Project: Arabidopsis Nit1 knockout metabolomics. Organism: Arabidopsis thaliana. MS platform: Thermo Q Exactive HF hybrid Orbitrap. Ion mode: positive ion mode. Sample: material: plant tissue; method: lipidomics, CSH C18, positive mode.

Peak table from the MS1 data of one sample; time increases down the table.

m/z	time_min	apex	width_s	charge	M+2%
712.4932	3.49	1.3e6	2	1	-
214.1272	3.49	1.3e6	2	-	-
300.1449	3.49	1.2e6	186	-	-
780.5199	3.49	1.1e6	2	1	-
583.4151	3.49	1.1e6	2	-	-
877.4866	3.49	1.1e6	2	1	-
815.5656	3.49	1.1e6	2	-	-
836.5858	3.49	9.4e5	3	1	-
434.8069	3.49	9.3e5	2	2	-
214.1337	3.49	8.6e5	2	-	-
884.5552	3.49	8.0e5	2	1	-
776.4974	3.49	7.9e5	2	-	-
181.1224	3.49	7.9e5	2	-	-
404.7778	3.49	7.6e5	2	-	-
200.0739	3.49	7.6e5	41	-	-
601.4253	3.49	7.4e5	2	1	-
817.5421	3.49	7.4e5	3	-	-
451.3938	3.49	6.7e5	2	-	-
214.3782	3.49	6.6e5	2	-	-
187.0577	3.49	6.5e5	23	-	-
795.5397	3.49	6.3e5	3	-	-
611.4675	3.49	6.1e5	2	-	-
377.2849	3.49	5.7e5	3	-	-
441.7969	3.49	5.6e5	2	2	-
565.4053	3.49	5.5e5	2	-	-
946.6092	3.49	5.2e5	2	-	-
558.4374	3.49	5.2e5	1	-	-
730.5013	3.49	4.9e5	2	-	-
381.3518	3.49	4.8e5	2	-	-
796.5500	3.50	4.6e6	2	1	-
584.4217	3.50	1.6e6	3	-	-
421.7812	3.50	1.2e6	3	2	-
214.1454	3.50	8.0e5	2	-	-
746.5347	3.50	7.9e5	2	1	-
840.5406	3.50	6.6e5	4	-	-
443.3886	3.50	6.5e5	2	-	-
447.3264	3.51	5.6e5	2	-	-
782.4987	3.51	5.4e6	3	1	12
593.4575	3.51	2.4e6	3	1	-
688.5010	3.51	1.4e6	2	1	-
298.3108	3.51	1.4e6	2	-	-
765.4718	3.51	1.2e6	3	1	21
306.2793	3.51	9.5e5	2	-	-
783.5675	3.51	6.1e5	2	-	-
760.4898	3.52	4.5e6	2	1	13
557.4207	3.52	3.3e6	2	1	-
764.5325	3.52	2.3e6	2	1	14
832.5710	3.52	2.1e6	2	1	-
415.3574	3.52	1.9e6	3	1	-
335.2584	3.52	1.7e6	3	-	-
337.2741	3.52	1.5e6	3	-	-
816.5374	3.52	1.5e6	3	-	-
787.4533	3.52	1.3e6	2	1	-
304.2638	3.52	1.2e6	3	1	-
755.5365	3.52	1.2e6	2	-	-
720.4983	3.52	8.9e5	2	1	-
693.4556	3.52	8.5e5	2	1	-
757.4298	3.52	8.0e5	2	1	-
307.2271	3.52	5.9e5	2	-	-
159.0112	3.52	5.3e5	41	-	-
477.4098	3.52	4.9e5	2	1	-
505.3900	3.52	4.6e5	3	2	-
813.5133	3.53	2.9e6	3	1	-
312.3265	3.54	9.7e5	2	1	-
403.7706	3.54	7.6e5	6	2	-
301.1412	3.54	2.5e6	3	1	-
413.2666	3.54	2.0e6	3	1	-
368.4256	3.54	1.6e6	2	1	-
789.5125	3.54	7.2e5	3	-	-
819.4868	3.54	6.9e5	2	1	-
780.4817	3.54	6.0e5	3	1	-
664.5112	3.55	1.7e6	3	2	-
847.4744	3.55	4.8e5	2	1	-
884.6022	3.56	3.7e6	4	1	15
187.6235	3.56	1.1e6	3	-	-
409.3793	3.56	8.8e5	2	-	-
479.3738	3.56	6.4e5	3	1	-
187.6288	3.56	6.4e5	3	-	-
770.5332	3.56	6.3e5	3	1	-
421.3103	3.56	5.4e5	3	-	-
187.8743	3.56	5.0e5	2	-	-
954.6159	3.57	1.8e6	3	1	22
856.6068	3.57	1.7e6	3	1	-
772.5491	3.57	1.3e6	2	1	-
947.5129	3.57	1.1e6	3	1	34
834.5501	3.57	9.2e5	4	1	-
800.5815	3.57	6.6e5	5	-	-
232.8805	3.57	6.1e5	3	-	-
231.6419	3.57	2.6e6	2	2	-
335.2582	3.57	2.3e6	2	1	-
307.2270	3.57	1.9e6	2	1	-
231.6493	3.57	1.6e6	2	-	-
231.8926	3.57	1.4e6	2	-	-
567.4411	3.57	1.3e6	2	-	-
953.5957	3.57	1.0e6	2	-	-
747.5041	3.57	8.8e5	2	1	-
231.9001	3.57	8.2e5	2	-	-
461.3635	3.57	5.8e5	3	-	-
420.7734	3.57	5.5e5	4	2	-
828.5392	3.59	5.0e6	3	1	14
364.3578	3.59	1.9e6	2	1	-
494.3844	3.59	1.4e6	3	1	-
408.7732	3.59	9.1e5	3	2	-
782.5351	3.59	8.4e5	3	1	-
935.5523	3.59	6.4e5	3	-	-
800.5442	3.59	6.3e5	4	1	-
762.5156	3.59	5.8e5	2	-	-
788.5459	3.59	5.1e5	4	1	-
830.5912	3.60	1.8e6	2	1	-
427.3574	3.60	1.8e6	2	1	-
789.5128	3.60	4.8e5	6	-	-
812.5053	3.60	8.1e5	2	1	-
214.0742	3.60	5.3e5	11	-	-
473.3186	3.61	1.7e6	3	1	-
324.3264	3.61	8.9e5	2	-	-
819.4876	3.61	8.3e5	2	1	-
280.2639	3.61	5.4e5	2	-	-
495.4892	3.61	4.4e5	2	-	-
784.5136	3.62	3.8e6	2	1	10
774.5653	3.62	3.3e6	2	1	14
597.4133	3.62	3.1e6	2	1	12
595.4728	3.62	2.1e6	2	1	-
413.2666	3.62	2.0e6	5	1	-
395.3677	3.62	1.8e6	2	1	-
592.4581	3.62	1.8e6	2	1	-
789.4694	3.62	1.5e6	2	1	-
567.4206	3.62	8.7e5	3	-	-
156.1133	3.62	8.1e5	25	-	-
791.5646	3.62	7.2e5	2	1	-
325.2208	3.62	5.9e5	6	-	-
551.3933	3.62	4.8e5	2	-	-
302.1449	3.62	4.7e5	5	-	-
1172.8404	3.62	4.7e5	2	-	-
845.5034	3.62	4.5e6	3	1	15
840.5476	3.62	2.5e6	3	1	-
693.5320	3.62	1.3e6	3	2	-
814.5617	3.62	1.2e6	5	1	-
864.5367	3.62	7.5e5	3	1	16
188.0550	3.62	5.0e5	25	-	-
842.5551	3.63	4.3e6	4	1	14
806.5079	3.63	3.4e6	3	1	11
694.5026	3.63	8.2e5	3	1	-
708.4610	3.64	1.9e6	3	1	11
811.4620	3.64	8.0e5	3	1	8
617.4428	3.64	5.6e5	2	1	-
533.3843	3.64	5.4e5	2	-	-
324.2173	3.65	2.9e6	6	-	-
301.1412	3.65	2.6e6	5	-	-
436.3425	3.65	2.0e6	6	1	4
955.5938	3.65	6.8e5	3	1	-
228.1052	3.65	4.6e5	24	-	-
826.5969	3.65	1.8e6	4	1	-
790.5577	3.65	1.8e6	3	-	-
552.4289	3.65	1.6e6	3	1	-
829.5431	3.65	1.5e6	4	-	-
801.4589	3.65	1.1e6	6	1	20
680.5106	3.65	8.6e5	2	1	-
187.0618	3.65	8.1e5	34	-	-
583.4369	3.65	8.1e5	2	1	-
796.5036	3.65	6.7e5	6	1	-
430.8046	3.65	6.7e5	4	2	-
818.5513	3.65	4.9e5	3	-	-
545.4572	3.66	3.3e6	3	1	-
822.5140	3.66	2.4e6	3	1	-
827.4691	3.66	1.6e6	3	1	12
805.4877	3.66	1.2e6	3	-	-
849.4514	3.66	4.8e5	2	-	-
398.3745	3.67	6.4e5	3	-	-
394.7762	3.67	5.2e5	3	-	-
258.0979	3.67	5.0e5	34	-	-
788.5444	3.68	5.1e6	2	1	-
832.5260	3.68	3.9e6	3	1	-
383.3998	3.68	3.5e6	3	1	-
950.6364	3.68	2.3e6	2	1	15
776.5233	3.68	2.0e6	2	1	-
688.4920	3.68	1.8e6	2	1	-
321.3153	3.68	1.6e6	2	1	-
697.6596	3.68	1.5e6	2	1	-
355.3683	3.68	1.5e6	2	1	-
810.5249	3.68	9.5e5	2	1	-
853.4853	3.68	9.3e5	2	1	-
366.2643	3.68	9.2e5	17	-	-
476.3291	3.68	9.0e5	2	-	-
770.5346	3.68	8.7e5	2	1	-
831.5031	3.68	7.3e5	2	-	-
837.4810	3.68	7.3e5	3	1	-
794.5331	3.68	6.3e5	3	1	-
816.5758	3.68	6.0e5	4	1	-
168.9161	3.68	5.6e5	2	-	-
710.4982	3.68	4.5e5	1	-	-
820.5498	3.69	5.1e6	2	1	23
774.5647	3.69	4.4e6	2	1	13
410.7784	3.69	3.2e6	3	2	-
840.5470	3.69	2.4e6	3	1	-
236.1679	3.69	2.1e6	60	-	-
845.5032	3.69	2.1e6	3	1	19
571.4728	3.69	1.9e6	2	1	4
848.5296	3.69	1.8e6	2	1	19
571.4366	3.69	1.7e6	2	1	-
957.5557	3.69	1.5e6	3	1	16
